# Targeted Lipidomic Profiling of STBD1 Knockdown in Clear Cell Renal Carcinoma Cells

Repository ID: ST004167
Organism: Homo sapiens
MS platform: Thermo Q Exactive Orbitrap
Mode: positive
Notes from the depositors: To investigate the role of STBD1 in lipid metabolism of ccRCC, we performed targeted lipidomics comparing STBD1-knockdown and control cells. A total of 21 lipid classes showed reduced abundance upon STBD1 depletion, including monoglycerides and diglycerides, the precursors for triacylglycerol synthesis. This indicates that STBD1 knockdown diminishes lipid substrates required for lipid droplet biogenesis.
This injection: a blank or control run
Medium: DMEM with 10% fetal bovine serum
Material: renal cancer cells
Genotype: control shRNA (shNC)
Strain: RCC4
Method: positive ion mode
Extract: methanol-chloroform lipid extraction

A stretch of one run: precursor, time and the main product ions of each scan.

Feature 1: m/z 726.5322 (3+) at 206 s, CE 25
strong: 96.3551 97.4796 100.3775 107.6511 123.2282 592.4595 677.2616 726.5269 1977.7314 2106.0610

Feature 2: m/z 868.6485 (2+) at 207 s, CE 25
strong: 87.0447 115.0756 117.0913 175.1331 233.1757
medium: 97.4838 99.0809 108.0859 157.1225 291.2180

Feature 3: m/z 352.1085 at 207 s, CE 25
strong: 102.1284
medium: 208.9125 224.8119

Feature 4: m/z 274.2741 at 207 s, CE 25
strong: 274.2741
weak: 90.9776

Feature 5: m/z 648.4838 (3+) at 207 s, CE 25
strong: 97.4810 117.0913 175.1328
medium: 95.0145 104.1765 111.2486 115.0756 164.4033 412.9249 584.6360

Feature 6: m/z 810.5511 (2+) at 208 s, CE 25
strong: 227.2007
medium: 81.0561 89.0602 97.4827 108.6962 133.0860 177.1133 380.9224 837.8754 1231.0786

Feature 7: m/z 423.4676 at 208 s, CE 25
strong: 423.4673
weak: 97.4807 245.9668 249.5505 361.7110

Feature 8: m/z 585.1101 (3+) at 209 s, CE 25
strong: 97.4805 97.4865 117.0913 175.1332 1081.2684 1380.6315
medium: 87.0442 137.1067 230.7439 509.9884

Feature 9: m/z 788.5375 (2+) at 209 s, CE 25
strong: 227.2007
medium: 89.0603 97.4845 133.0864 184.0741 267.3118 334.0234 864.4545 1358.4725 1429.4764

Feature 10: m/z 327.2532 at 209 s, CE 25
strong: 327.2519
medium: 81.0705 89.0603 123.1174 127.1124 200.7735 212.1929 245.2588 271.2257 314.2478

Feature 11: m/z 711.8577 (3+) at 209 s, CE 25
strong: 97.4850 117.0917 175.1333 293.0990 630.1388 1212.3530
medium: 86.3057 112.5553 148.3383 171.3367

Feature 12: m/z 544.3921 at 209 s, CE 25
strong: 88.1128
medium: 75.2455 84.1788 95.2398 97.4801 97.4861 118.2974 119.3489 200.4069 244.8540

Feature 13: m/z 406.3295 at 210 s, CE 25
strong: 360.3240 406.3282
medium: 110.0457 132.0590 150.1170 309.3525 319.0002

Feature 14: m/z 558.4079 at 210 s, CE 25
strong: 102.1283
medium: 82.7362 97.4806 177.9279 288.5902
weak: 86.1308 86.5014 125.3895 127.1796 254.5403

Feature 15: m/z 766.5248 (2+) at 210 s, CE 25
strong: 227.2004
medium: 77.1420 87.0456 89.0602 97.4811 109.9722 118.0938 121.9130 133.0858 944.5518

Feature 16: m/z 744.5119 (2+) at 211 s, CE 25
strong: 227.2008
medium: 89.0601 91.7007 97.4793 97.4853 133.0862 266.5297 287.2884 362.0469 1091.9907

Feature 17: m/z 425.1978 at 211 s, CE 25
strong: 88.1127 90.9772 220.9347

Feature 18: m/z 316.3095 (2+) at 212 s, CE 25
strong: 140.1435 266.8924 492.4745
medium: 97.4835 248.8820 279.7631 316.3103 415.2311 493.4790 518.4909

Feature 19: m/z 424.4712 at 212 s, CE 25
strong: 424.4712
medium: 90.9773 110.1234 136.0548 161.9598 220.9345
weak: 81.9037

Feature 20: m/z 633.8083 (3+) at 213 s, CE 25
strong: 92.7353 97.4806 117.0917 147.9029 175.1328 1547.2452
medium: 295.2165 418.6032 438.5779 471.2360

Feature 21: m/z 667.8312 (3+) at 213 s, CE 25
strong: 97.4807 115.0761 117.0913 808.5427
medium: 90.4825 118.5685 132.5174 175.1335 213.4051 320.1705

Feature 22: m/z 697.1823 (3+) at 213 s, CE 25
strong: 97.4837 115.0754 117.0910 175.1326 579.5364 892.5896
medium: 79.8084 87.0443 496.6812 1207.1039

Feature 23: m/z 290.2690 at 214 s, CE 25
strong: 290.2680
medium: 90.9777 194.0982 242.2470
weak: 194.0220

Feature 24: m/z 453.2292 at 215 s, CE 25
strong: 102.1283
weak: 161.1001 344.0681

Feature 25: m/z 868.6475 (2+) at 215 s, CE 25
strong: 115.0757 117.0914 175.1330 233.1746
medium: 87.0447 99.0811 101.0967 108.0862 157.1228 291.2171

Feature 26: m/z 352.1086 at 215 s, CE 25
strong: 102.1283
weak: 189.8107 207.2583

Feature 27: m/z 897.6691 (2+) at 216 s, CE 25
strong: 87.0446 97.4835 108.0860 115.0757 117.0914 175.1334 233.1757
medium: 101.0962 157.1222 788.5882

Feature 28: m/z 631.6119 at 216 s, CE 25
strong: 631.6118
medium: 140.1443 494.5137 518.4954

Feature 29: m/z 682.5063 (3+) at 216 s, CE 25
strong: 97.4818 115.0760 117.0913 123.3539 135.3861 161.5520 469.7623 579.5640 817.0074

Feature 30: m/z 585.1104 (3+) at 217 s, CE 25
strong: 87.0449 97.4830 105.6651 115.0756 117.0912 175.1330 233.1755 284.9128 304.2662 824.0118

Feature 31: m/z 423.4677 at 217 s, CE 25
strong: 423.4677
medium: 75.4589 97.4790 97.4854 293.6666

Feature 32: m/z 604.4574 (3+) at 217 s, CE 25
strong: 97.4841 117.0908 120.9955 128.8339 175.1322 233.1744 241.1237 324.9813 553.0268 1688.5305

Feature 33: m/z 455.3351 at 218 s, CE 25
strong: 455.3349
medium: 168.8938 234.1731 289.0922 291.1600 377.4478

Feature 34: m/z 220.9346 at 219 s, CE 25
strong: 90.9772
medium: 76.8621 97.4814 123.5859 175.8326

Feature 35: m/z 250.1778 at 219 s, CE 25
strong: 250.1783
medium: 236.9253

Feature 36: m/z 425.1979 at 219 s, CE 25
strong: 88.1129 90.9772 220.9348 308.8402 389.2168

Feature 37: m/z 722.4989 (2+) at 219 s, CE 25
strong: 227.2008
medium: 86.5711 89.0604 97.4807 100.5957 114.1818 133.0861 183.9634 437.9064 872.1168

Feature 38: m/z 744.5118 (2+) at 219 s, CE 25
strong: 227.2004
medium: 89.0602 97.4842 99.1700 133.0859 195.9173 217.8118 280.0441 545.7573 579.5590

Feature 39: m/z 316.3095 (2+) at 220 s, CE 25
strong: 140.1434 492.4753
medium: 266.8922 316.3092 493.4811 518.4930
weak: 97.4848 279.7637 450.4275 519.4952

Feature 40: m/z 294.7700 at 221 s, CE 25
strong: 123.1169 258.2263 266.8939 277.2164 281.3500 294.7697

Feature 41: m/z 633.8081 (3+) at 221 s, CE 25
strong: 117.0914 119.7291 175.1331 579.5175 761.1758 1098.2268 1226.8267
medium: 90.7515 203.0854 543.3613

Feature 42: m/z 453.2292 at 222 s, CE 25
strong: 102.1283
weak: 93.9339 95.0863 359.2007 364.7175 420.2189

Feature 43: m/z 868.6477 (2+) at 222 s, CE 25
strong: 87.0447 108.0861 115.0758 117.0914 175.1329 233.1743
medium: 99.0812 101.0966 157.1223 291.2163

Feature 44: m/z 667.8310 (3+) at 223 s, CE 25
strong: 97.4835 115.0756 117.0912 233.1758 277.9766 579.4643 579.5524 883.7738 1200.8507 1766.6608

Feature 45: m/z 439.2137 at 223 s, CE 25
strong: 88.1128 97.4808 102.1283
medium: 76.3332 193.3461 388.6355

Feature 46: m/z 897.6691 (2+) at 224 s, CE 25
strong: 99.0808 115.0754 117.0915 175.1329 233.1754
medium: 87.0446 97.4816 101.0964 108.0863 157.1225

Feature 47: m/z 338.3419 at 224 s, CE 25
strong: 88.1128 97.1017 338.3414
medium: 81.0706 83.0862 95.0862 111.1172 135.1172 303.3057 321.3146

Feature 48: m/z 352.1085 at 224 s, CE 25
strong: 102.1282
medium: 235.9710 278.8513

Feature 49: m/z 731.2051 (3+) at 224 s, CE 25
strong: 97.4792 97.4848 115.0760 117.0916 175.1328 294.5205 360.3848 416.7570 471.7420 510.3639

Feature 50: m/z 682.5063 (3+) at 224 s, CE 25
strong: 93.5243 103.7151 115.0753 117.0914 159.4286 227.1156 233.1730 579.3245 870.3100 1320.3929

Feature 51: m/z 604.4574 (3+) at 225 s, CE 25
strong: 108.0862 115.0758 117.0911 175.1331 233.1749 1225.2990 1472.6062
medium: 185.8154 270.8441 390.7820

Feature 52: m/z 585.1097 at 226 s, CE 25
strong: 117.0913 256.2639 274.0029 284.2945 312.3248
medium: 109.1131 112.8938 113.1398 431.2552 530.0948

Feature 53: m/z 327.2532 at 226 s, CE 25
strong: 81.0707 83.0862 89.0605 95.0860 109.1017 127.1118 133.0860 208.9343 308.0316 327.2522

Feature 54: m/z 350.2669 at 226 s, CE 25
strong: 259.8832 304.2614 350.2655
medium: 141.8283 172.0752 202.2456

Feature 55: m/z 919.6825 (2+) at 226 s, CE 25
strong: 82.0431 115.0754 117.0913 157.1228 175.1328 579.5220 1599.6807
medium: 233.1749 657.8178 1277.9513

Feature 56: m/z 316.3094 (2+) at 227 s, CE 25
strong: 140.1435 266.8931 492.4759
medium: 97.4786 97.4841 316.3082 493.4734 518.4924 582.5756 632.2667

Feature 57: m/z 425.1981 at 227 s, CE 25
strong: 88.1128 90.9773 128.0245 140.8633 220.7959 220.9355 288.9223

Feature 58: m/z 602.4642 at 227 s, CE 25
strong: 256.2635 602.4630
medium: 300.2890
weak: 85.0434 320.0886

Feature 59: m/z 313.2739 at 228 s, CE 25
strong: 81.0706 94.9272 213.0511 313.2718

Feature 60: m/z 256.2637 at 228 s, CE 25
strong: 256.2632
medium: 88.4876 90.1567 90.7313 97.4781 97.4837

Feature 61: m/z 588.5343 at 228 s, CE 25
strong: 140.1433 579.5131 588.5343
medium: 104.9042 182.7955 214.0183 418.9688 449.3949

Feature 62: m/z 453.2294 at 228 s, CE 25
strong: 102.1283
weak: 78.0950 88.0490 99.0220 316.8709 392.9381 435.7074

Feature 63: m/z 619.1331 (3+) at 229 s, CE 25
strong: 87.9324 97.4836 123.7436 187.2954 317.3576 900.2895 1074.0466

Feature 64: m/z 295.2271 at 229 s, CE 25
strong: 90.9774 164.9202 266.8934 277.2165 295.2264
medium: 207.0806 211.0564 292.9584

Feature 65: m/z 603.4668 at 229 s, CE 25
strong: 603.4662
medium: 148.8617 257.2670 300.2904 301.2927 506.3381
weak: 310.7597

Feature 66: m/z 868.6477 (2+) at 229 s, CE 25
strong: 97.4833 117.0916 175.1329
medium: 99.0813 125.8352 151.4307 233.1745 544.8009

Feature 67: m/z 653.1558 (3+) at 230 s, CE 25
strong: 78.3685 94.4971 97.4816 561.0516 579.5064 660.4344
medium: 119.0855 270.7550 341.0965

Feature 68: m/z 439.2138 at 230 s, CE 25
strong: 88.1126 102.1285
medium: 360.2433

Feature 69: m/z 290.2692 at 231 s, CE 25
strong: 290.2682
medium: 90.9773 242.2487
weak: 230.2415

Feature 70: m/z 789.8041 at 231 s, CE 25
strong: 97.4821 789.8009
medium: 216.4478 484.6926

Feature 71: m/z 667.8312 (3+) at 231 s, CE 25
strong: 81.5375 117.0910 175.1326 180.7234 191.2805 202.9246 261.2809 633.0449 953.2969 1931.4509

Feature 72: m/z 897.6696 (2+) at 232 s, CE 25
strong: 87.0446 115.0757 117.0914 157.1221 175.1331
medium: 97.4831 99.0807 101.0967 108.0863 233.1754

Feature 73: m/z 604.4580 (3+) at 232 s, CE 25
strong: 117.0914 604.4670
medium: 87.0445 97.4844 175.1335 233.1740 483.0406 514.5438 1012.6494 1027.9849

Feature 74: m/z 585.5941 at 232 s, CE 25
strong: 585.5925
medium: 128.1242 209.8444 256.2642 284.2943 300.2879 306.0306 312.3263 426.3625 559.1739

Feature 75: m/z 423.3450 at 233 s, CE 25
strong: 423.3450
medium: 81.0737 111.0470 180.8924 321.8252 384.7305

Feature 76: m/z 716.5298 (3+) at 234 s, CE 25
strong: 89.0602 97.4850 108.0865 117.0914 175.1331 230.3855 661.3960 816.5818 916.5654 950.0098

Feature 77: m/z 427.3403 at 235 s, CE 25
strong: 427.3400
medium: 96.1524 97.4817 99.7633 121.0607 205.8717 268.3780

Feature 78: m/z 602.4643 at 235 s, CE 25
strong: 300.2898 602.4637
medium: 256.2636
weak: 155.0022 249.0350 373.0856 540.4282

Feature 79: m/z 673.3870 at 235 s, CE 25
strong: 514.3506 595.4078 673.3840
medium: 253.1322 548.3576

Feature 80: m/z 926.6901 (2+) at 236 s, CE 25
strong: 97.4813 108.0862 115.0757 117.0915 175.1329 233.1747
medium: 99.0812 1160.3778 1391.7051 1689.4463

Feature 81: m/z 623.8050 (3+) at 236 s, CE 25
strong: 97.4846 115.0760 117.0916 158.9640 175.1329 193.7449 338.1514 722.1719 1014.0212 1151.6920

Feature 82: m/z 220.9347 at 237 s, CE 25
strong: 90.9773
weak: 121.9297 186.8574

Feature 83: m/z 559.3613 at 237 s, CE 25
strong: 256.2637 257.2668 559.3594
weak: 161.9519 273.9227 406.2166 509.4873

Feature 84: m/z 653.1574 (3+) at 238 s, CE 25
strong: 81.0698 97.4844 99.0799 117.0916 175.1327 182.3106 411.5789 440.4904 486.1317 549.2086

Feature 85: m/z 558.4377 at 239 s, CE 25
strong: 256.2636 558.4376
weak: 102.0920

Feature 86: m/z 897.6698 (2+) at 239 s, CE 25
strong: 87.0448 115.0758 117.0914 175.1330
medium: 99.0812 101.0965 108.0864 137.1071 157.1228 233.1754

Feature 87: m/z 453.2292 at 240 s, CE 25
strong: 102.1283
medium: 95.1255 154.0971 266.8941 281.0193 290.0923 316.8713 318.7679

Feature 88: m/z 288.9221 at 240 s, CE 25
strong: 90.9773 220.9347
weak: 75.1748 97.4808 97.4860 266.5150

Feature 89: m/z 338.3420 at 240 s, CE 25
strong: 88.1125 95.0861 303.3051 338.3413
medium: 83.0863 97.1018 109.1016 121.1017 135.1172 321.3165

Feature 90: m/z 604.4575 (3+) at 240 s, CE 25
strong: 97.4826 101.0967 108.0860 115.0761 117.0915 175.1330 189.0271 189.8742 233.1744
medium: 234.8834

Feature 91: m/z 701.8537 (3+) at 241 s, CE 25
strong: 89.0603 97.4816 115.0754 117.0913 117.1863 175.1326 288.7719 390.8260 436.4601 1979.7782

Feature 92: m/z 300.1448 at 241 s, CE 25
strong: 300.1454
medium: 133.6976 143.5723 156.9926

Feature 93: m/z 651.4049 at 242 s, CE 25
strong: 116.0723 125.9515 160.0429 215.7747 217.0650 260.7054 335.1085 465.0777

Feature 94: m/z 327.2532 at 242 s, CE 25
strong: 89.0605 89.1169 97.1020 109.1007 127.1115 142.0899 188.8999 197.9413 302.9499 327.2528

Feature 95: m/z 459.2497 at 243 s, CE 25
strong: 79.4836 85.4400 97.4816 133.3929 192.5368 216.8712 278.9270 392.2902

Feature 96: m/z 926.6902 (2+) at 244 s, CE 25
strong: 87.0448 115.0756 117.0914 175.1332 233.1746
medium: 97.4797 97.4855 101.0969 108.0863 157.1224

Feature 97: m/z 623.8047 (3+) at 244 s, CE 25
strong: 87.0446 97.4803 99.0807 108.0857 115.0760 117.0915 175.1327 233.1749 1583.5386
medium: 1059.9227

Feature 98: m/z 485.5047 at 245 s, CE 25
strong: 256.2636
medium: 485.5049

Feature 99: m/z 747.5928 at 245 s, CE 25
strong: 747.5931
medium: 83.0662
weak: 157.9942 178.0356 407.2945 668.9446 720.2660

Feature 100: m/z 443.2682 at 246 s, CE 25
strong: 323.2265 341.2371 359.2467
medium: 116.1234 171.9784 252.8701 306.8379 324.1115 397.2621 425.3361

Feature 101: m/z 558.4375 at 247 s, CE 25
strong: 256.2636 558.4375
weak: 88.0760 102.0917

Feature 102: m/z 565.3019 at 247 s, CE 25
strong: 83.0498 111.0445 129.0549 303.1819 463.5648

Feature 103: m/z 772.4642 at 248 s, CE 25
strong: 119.0860
medium: 95.8902 97.0872 104.0010 184.0729 196.8991 206.2624 211.1644 334.3933

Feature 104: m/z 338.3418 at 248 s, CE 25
strong: 95.0863 338.3414
medium: 83.0865 88.1127 97.1018 109.1019 111.1174 135.1168 303.3051 321.3145

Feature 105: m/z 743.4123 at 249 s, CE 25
strong: 119.0858
medium: 106.9093 153.1963 155.1671 252.2673

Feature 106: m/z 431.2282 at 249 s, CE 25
strong: 83.0497 90.9772 158.9640 226.9527 303.1811 329.1790

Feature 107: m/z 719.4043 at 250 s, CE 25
strong: 119.0858 120.0896 579.4786
medium: 88.9991 98.9020 116.0113 193.0853 262.0880

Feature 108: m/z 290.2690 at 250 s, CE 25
strong: 290.2684
medium: 90.9773 122.0815 153.0070 242.2487 249.0675

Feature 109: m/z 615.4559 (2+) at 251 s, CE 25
strong: 85.1018 89.0604 96.9601 97.4794 97.4846 133.0862 262.8742 388.3017 618.0180 1196.2670

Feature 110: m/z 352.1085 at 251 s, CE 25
strong: 102.1282
medium: 224.1836 261.7174 339.1612

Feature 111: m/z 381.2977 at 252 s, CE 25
strong: 381.2971
medium: 113.9718 185.7876 272.7658

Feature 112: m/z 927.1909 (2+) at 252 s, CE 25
strong: 87.0447 115.0760 117.0914 175.1330 233.1755
medium: 97.4813 99.0812 101.0967 108.0861 157.1229

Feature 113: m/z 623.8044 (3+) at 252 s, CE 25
strong: 87.0446 97.4816 115.0757 117.0913 175.1333 233.1746
medium: 99.0809 108.0864 166.1276 712.1208

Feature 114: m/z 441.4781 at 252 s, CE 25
strong: 212.2377 230.2481 256.2635 441.4791
medium: 395.7804

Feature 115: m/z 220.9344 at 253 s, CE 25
strong: 90.9773
medium: 84.1714 95.3563 121.3544 171.3409

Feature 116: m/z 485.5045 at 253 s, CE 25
strong: 256.2636
medium: 485.5046
weak: 228.2325 284.2948

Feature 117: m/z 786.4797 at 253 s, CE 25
strong: 88.1127
weak: 119.0859

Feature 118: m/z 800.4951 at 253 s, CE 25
strong: 102.1283
medium: 119.0857
